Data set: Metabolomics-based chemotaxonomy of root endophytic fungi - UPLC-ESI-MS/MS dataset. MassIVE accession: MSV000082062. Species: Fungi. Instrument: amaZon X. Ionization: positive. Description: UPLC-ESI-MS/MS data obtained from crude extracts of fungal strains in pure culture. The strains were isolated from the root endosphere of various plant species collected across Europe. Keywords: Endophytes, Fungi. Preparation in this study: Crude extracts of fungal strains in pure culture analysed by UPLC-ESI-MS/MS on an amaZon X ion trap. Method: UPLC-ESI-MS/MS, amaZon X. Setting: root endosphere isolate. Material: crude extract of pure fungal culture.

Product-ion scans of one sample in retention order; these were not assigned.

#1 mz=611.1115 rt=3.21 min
316.942 100
593.979 13
518.022 13
317.953 10
592.012 8
565.034 7
593.041 7
520.898 6
591.101 6
359.934 6
467.772 6
457.898 5
355.102 4
550.185 4
331.930 4
549.835 3
289.991 3
321.179 3
486.304 3
568.937 3
279.865 3

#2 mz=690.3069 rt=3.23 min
644.069 100
352.341 88
627.984 63
640.977 53
305.979 53
641.184 47
656.023 46
479.121 45
436.366 41
672.044 40
436.805 40
653.088 39
596.109 37
392.834 36
673.981 35
631.115 33
669.615 33
460.022 33
628.310 33
415.959 32
645.772 32
556.178 32
222.897 32
421.928 31
403.888 30
513.022 30
395.772 29
643.115 29
409.709 29
410.928 28
457.404 28
659.209 27
393.834 26
629.176 25
627.114 24
484.834 22

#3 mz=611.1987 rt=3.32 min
546.994 100
432.993 63
574.201 63
565.932 60
592.192 59
330.993 58
499.928 53
319.772 52
537.970 50
595.205 47
515.115 44
508.928 44
551.122 43
491.835 41
273.959 41
318.916 40
591.307 40
456.928 39
467.179 39
531.147 34
454.178 29
335.963 28
565.084 27
536.834 27
264.990 26
353.959 25
531.830 25
389.897 24
517.178 23
437.740 22
306.897 21
334.865 20
593.065 20
531.962 19
538.432 19
593.268 18

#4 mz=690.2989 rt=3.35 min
393.810 100
660.240 70
415.835 67
627.116 63
642.974 63
474.742 62
671.079 58
673.097 58
352.835 55
478.935 53
514.961 53
398.959 47
299.741 46
610.960 44
631.498 42
490.897 40
647.116 38
483.209 36
564.809 34
674.088 33
322.709 33
635.897 32
427.834 30
354.959 30
568.898 27
600.866 25
643.340 24
654.084 24
340.742 24
595.020 24
286.866 23
673.363 23
631.272 23
445.965 22
608.647 21
237.084 21

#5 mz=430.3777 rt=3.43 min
398.132 100
206.987 54
412.112 48
192.116 45
234.100 39
205.960 39
252.114 34
144.925 32
125.990 22
267.014 21
415.022 21
154.961 20
235.880 20
218.991 20
376.180 19
413.022 19
385.084 18
163.022 17
427.990 17
409.866 17
428.201 16
351.084 14
204.928 13
269.116 13
394.053 12
273.991 10
182.866 9
128.085 8
383.832 8
297.961 8
262.022 7
255.770 7
133.028 7
247.958 7
283.895 7
267.958 6

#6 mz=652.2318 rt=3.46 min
633.073 100
587.913 87
589.120 81
296.928 75
612.976 74
314.866 66
338.928 66
355.922 64
585.959 60
635.939 59
573.058 58
521.928 54
440.053 51
573.928 49
633.877 48
270.990 46
599.053 44
243.959 42
572.771 41
632.334 39
408.866 38
634.036 37
324.367 35
409.991 33
261.741 33
567.022 28
414.947 27
588.127 27
570.758 26
634.185 26
328.990 24
540.737 23
479.772 23
450.118 23
391.992 22
252.741 20

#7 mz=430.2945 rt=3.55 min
428.093 100
414.934 49
411.094 49
394.179 48
412.211 45
302.928 42
340.928 35
333.834 35
317.053 35
322.933 31
299.865 27
297.834 26
427.897 24
296.865 24
241.802 22
387.991 21
398.043 20
315.865 20
311.866 20
411.860 17
253.835 15
288.955 10
207.018 7
409.985 6
307.767 5
190.861 4

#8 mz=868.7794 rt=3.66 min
722.392 100
723.375 55
414.151 38
724.404 22
866.484 11
415.113 10
396.142 5
850.519 5

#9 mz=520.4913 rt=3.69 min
503.093 100
501.973 56
484.957 43
425.020 41
420.897 27
267.991 22
354.053 22
414.991 20
323.866 18
465.974 17
421.928 17
352.959 17
212.928 17
474.897 16
460.740 15
416.490 14
503.711 13
504.027 12
266.897 12
501.043 11
356.835 11
255.085 10
484.054 9
221.834 9
310.054 9
302.896 8
309.020 6
357.833 6
253.052 6
342.892 4

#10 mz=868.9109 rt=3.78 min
722.429 100
723.397 55
415.142 15
851.454 13
724.356 13
414.101 13
850.485 9
725.397 6
552.991 6
574.108 6
573.238 6
414.303 5
724.684 5
605.960 5
822.018 4
412.991 4
742.083 4
832.243 4
849.455 4
323.866 4
848.929 3
786.022 3
667.178 3
839.459 3

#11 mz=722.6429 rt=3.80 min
576.197 100
414.043 82
577.215 61
704.236 40
396.940 39
703.108 38
506.898 37
594.871 32
576.345 32
660.153 31
677.271 30
681.929 27
590.147 27
703.992 26
640.191 24
426.791 24
442.053 24
625.116 23
462.960 23
690.053 23
336.866 22
717.397 22
356.022 20
661.025 19
473.147 19
684.053 19
658.400 19
414.973 18
705.837 18
383.763 17
703.464 17
673.188 17
649.272 14
427.936 14
560.156 14
366.742 13

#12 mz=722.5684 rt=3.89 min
576.282 100
414.219 31
577.242 25
424.918 14
691.322 13
686.198 13
423.991 11
704.301 10
382.211 9
705.359 9
443.856 9
471.147 9
644.022 8
412.026 8
624.116 8
426.803 7
648.240 7
593.678 7
553.023 6
685.164 6
706.401 6
415.046 6
413.147 6
575.115 6
290.053 6
671.241 6
454.866 5
462.803 5
512.897 5
619.179 5
675.834 5
617.990 4
272.897 4
664.023 4
703.168 4
666.775 4

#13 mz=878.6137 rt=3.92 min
860.393 100
861.506 43
734.336 38
424.105 26
426.155 18
732.226 17
862.355 15
406.012 13
733.468 12
732.395 12
831.710 10
602.178 10
719.499 10
735.378 10
772.959 9
691.928 9
714.332 9
425.902 8
389.038 8
387.917 8
731.297 8
736.284 8
862.752 7
701.241 7
859.963 7
841.898 6
805.397 6
843.006 6
860.735 6
578.835 5
792.991 5
499.240 5
427.248 5
391.960 5
625.897 5
438.505 5

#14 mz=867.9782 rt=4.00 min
722.423 100
721.375 88
720.429 52
412.083 25
723.439 22
414.146 21
413.129 12
848.525 9
865.612 7
724.402 6
850.374 6
396.131 6
851.416 4
849.391 4
395.115 4
835.385 4
415.261 4

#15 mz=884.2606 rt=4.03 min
882.472 100
866.491 54
738.383 39
867.497 37
865.429 32
864.404 30
736.451 13
412.024 11
722.391 10
882.736 10
739.286 10
702.279 9
698.147 7
412.986 7
430.126 6
825.344 6
597.992 6
410.969 6
410.227 5
737.348 5
849.181 5
851.383 5
718.254 5
850.434 5
583.022 5
394.225 5
384.024 5
559.084 5
625.428 4
427.977 4
720.433 4
703.267 4
864.666 4
719.493 4
868.439 4
524.210 3

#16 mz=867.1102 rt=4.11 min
850.494 100
720.413 81
721.401 63
722.405 40
851.488 38
412.116 29
413.129 14
723.396 12
414.156 8
864.536 6
704.400 6
848.457 3
705.372 3
865.497 3

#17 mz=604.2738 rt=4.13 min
361.816 100
363.815 26
362.792 13
333.787 6
335.816 6
584.237 5
574.259 5
585.190 4
417.253 4
417.987 3

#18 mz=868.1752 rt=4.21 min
850.534 100
851.473 53
866.511 47
722.411 39
723.401 23
852.461 17
414.143 12
721.431 5
720.415 4
415.145 3
865.440 3
724.406 3

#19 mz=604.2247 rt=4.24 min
361.778 100
454.928 42
585.094 39
574.250 34
588.083 34
586.104 31
556.295 26
326.022 24
418.872 22
464.774 21
407.148 21
396.061 20
574.959 19
557.046 19
587.167 18
572.302 17
323.906 17
584.317 16
587.352 16
340.053 16
347.713 16
570.210 15
326.959 14
363.855 14
333.794 14
449.938 14
308.803 13
571.268 13
405.897 12
362.774 12
569.240 12
503.960 11
304.709 11
441.878 11
585.838 11
560.210 11

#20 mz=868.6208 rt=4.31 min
850.557 100
866.472 83
851.517 58
852.510 42
722.427 15
863.522 8
723.439 7
862.503 6
704.404 5
721.388 4
853.451 3
414.108 3
849.466 3

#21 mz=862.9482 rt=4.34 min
716.370 100
844.463 93
718.325 92
717.392 68
408.081 49
409.064 34
390.083 34
845.336 30
719.381 29
846.364 28
372.118 17
756.959 16
391.141 15
410.075 14
570.209 14
720.469 13
843.071 13
356.044 12
699.322 11
565.937 10
576.054 10
845.921 10
701.328 10
455.803 10
843.485 9
785.086 9
839.053 9
392.032 9
798.234 9
394.166 8
825.129 8
372.966 8
577.713 7
715.545 7
386.866 7
826.161 7

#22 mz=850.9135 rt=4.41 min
704.432 100
705.389 75
396.176 31
706.410 22
397.172 15
558.276 5
379.162 4
378.172 4

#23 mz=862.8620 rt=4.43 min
716.341 100
717.367 70
718.369 56
408.069 48
409.074 21
390.075 18
844.514 14
570.257 13
845.444 12
410.091 10
717.610 9
843.132 9
862.861 9
719.237 8
846.443 8
391.130 8
656.111 7
684.358 7
843.556 6
518.834 5
719.398 5
243.022 5
392.066 5
339.959 5
789.086 5
834.430 5
816.519 4
700.336 4
572.205 4
363.135 4
818.740 4
406.066 4
785.240 4
392.918 4
799.401 4
268.054 4

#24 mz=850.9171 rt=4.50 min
704.464 100
705.431 80
396.196 33
706.426 25
397.141 15
848.573 12
707.402 6
822.445 4
380.208 3

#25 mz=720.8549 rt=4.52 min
574.251 100
412.074 36
575.286 33
576.272 22
414.125 10
704.391 10
413.084 9
394.097 8
705.310 5
396.095 4
397.109 3

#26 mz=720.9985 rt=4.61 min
576.291 100
577.277 36
414.168 34
574.310 18
716.343 10
412.162 10
718.428 9
415.122 8
396.205 6
575.335 6
704.444 6
413.121 4
717.352 4
702.336 4

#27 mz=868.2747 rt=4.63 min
722.444 100
723.406 59
866.523 47
414.172 32
724.433 14
415.135 10
850.581 4
721.428 4
720.362 4
576.309 4
848.485 4
416.140 3

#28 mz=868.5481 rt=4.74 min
722.404 100
723.385 47
866.511 46
414.150 25
850.440 25
724.350 20
851.455 13
378.150 12
415.185 11
398.144 8
720.385 6
412.211 5
396.176 5
379.209 5
576.295 4
852.458 4
394.161 4
704.420 3
380.199 3

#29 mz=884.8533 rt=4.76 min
866.486 100
704.392 47
882.538 46
867.477 46
396.148 31
412.115 23
738.406 18
868.448 17
382.129 17
722.371 14
739.387 13
852.411 13
705.378 11
740.412 11
414.176 10
368.159 10
397.193 9
415.177 8
430.084 6
413.137 6
384.178 6
853.470 6
369.192 6
706.380 6
723.346 5
260.083 5
383.117 5
721.347 4
398.093 4
720.269 4
850.441 4
720.457 4
864.398 4
865.436 4
854.456 3
431.214 3

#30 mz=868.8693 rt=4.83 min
866.550 100
722.467 94
724.403 70
850.512 63
723.408 62
851.470 34
725.398 22
414.179 21
416.144 17
380.222 12
852.470 11
378.119 10
398.161 8
415.106 7
396.132 6
381.175 6
849.454 5
397.222 5
426.182 5
864.578 4
704.393 4
848.504 4
808.520 3

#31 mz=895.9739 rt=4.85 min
749.415 100
750.424 94
850.456 70
851.494 41
864.476 27
751.425 27
441.118 23
442.215 18
866.488 16
876.429 14
877.390 11
893.560 9
748.460 9
868.369 7
604.240 6
852.365 6
865.526 5
424.132 5
865.243 5
836.441 5
397.119 4
425.179 4
380.102 4
705.398 4
734.388 4
752.423 4
852.552 4
849.437 3
830.075 3
364.147 3
409.492 3
398.236 3
686.804 3
806.399 3
878.440 3
862.390 3

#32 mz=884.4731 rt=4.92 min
866.495 100
867.458 44
882.486 25
868.454 16
396.134 11
850.490 8
864.570 8
738.493 7
852.525 7
865.541 5
739.418 5
851.557 5
722.452 4
398.186 4
838.507 4
706.407 4
736.441 4
704.442 4
397.147 3
705.389 3

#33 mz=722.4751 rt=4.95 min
704.397 100
560.262 91
398.187 45
705.397 33
561.296 33
720.371 28
706.358 10
380.115 7
399.093 7
576.371 6
576.181 5
577.262 5
414.091 4
562.208 4
578.363 4
397.068 4
396.006 3

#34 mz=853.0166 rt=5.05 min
706.422 100
707.387 66
398.163 26
708.392 18
399.187 12
561.340 6
366.144 5
400.107 3
380.156 3

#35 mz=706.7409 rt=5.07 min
560.257 100
561.255 38
398.164 33
562.301 12
399.174 12
396.182 5
591.147 4
380.155 3

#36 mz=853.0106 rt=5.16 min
706.405 100
707.425 80
398.186 31
708.411 21
399.173 12
400.202 5
850.530 5
850.717 4
709.391 3
560.362 3

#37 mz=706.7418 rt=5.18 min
560.285 100
561.270 43
398.146 36
399.178 10
562.296 6
380.196 4
704.438 3
366.228 3

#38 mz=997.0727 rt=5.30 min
852.534 100
834.549 59
853.514 50
978.547 43
764.484 34
835.487 29
979.606 23
765.479 19
706.419 17
734.395 16
854.556 16
850.554 13
836.543 12
994.535 10
851.573 9
735.431 8
980.574 8
707.385 7
766.398 5
748.443 5
380.129 5
855.568 4
749.490 3
736.483 3
708.436 3

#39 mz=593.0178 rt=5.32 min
574.303 100
461.059 52
575.271 50
573.288 44
574.956 36
539.033 32
416.460 30
559.175 27
575.984 25
412.048 23
445.959 21
261.006 19
461.969 18
390.178 17
443.036 17
215.064 16
518.116 15
531.041 15
379.022 15
254.959 14
392.952 14
349.927 14
470.053 14
294.929 13
435.988 13
448.053 13
393.144 12
262.114 12
298.933 12
414.250 12
242.944 12
457.991 12
547.804 11
175.928 11
411.161 11
556.089 11

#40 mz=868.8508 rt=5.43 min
850.528 100
836.542 90
851.479 61
837.477 41
722.438 22
852.480 21
866.509 18
838.454 15
723.482 12
414.228 7
380.208 6
396.192 5
808.477 5
822.569 4
780.469 4
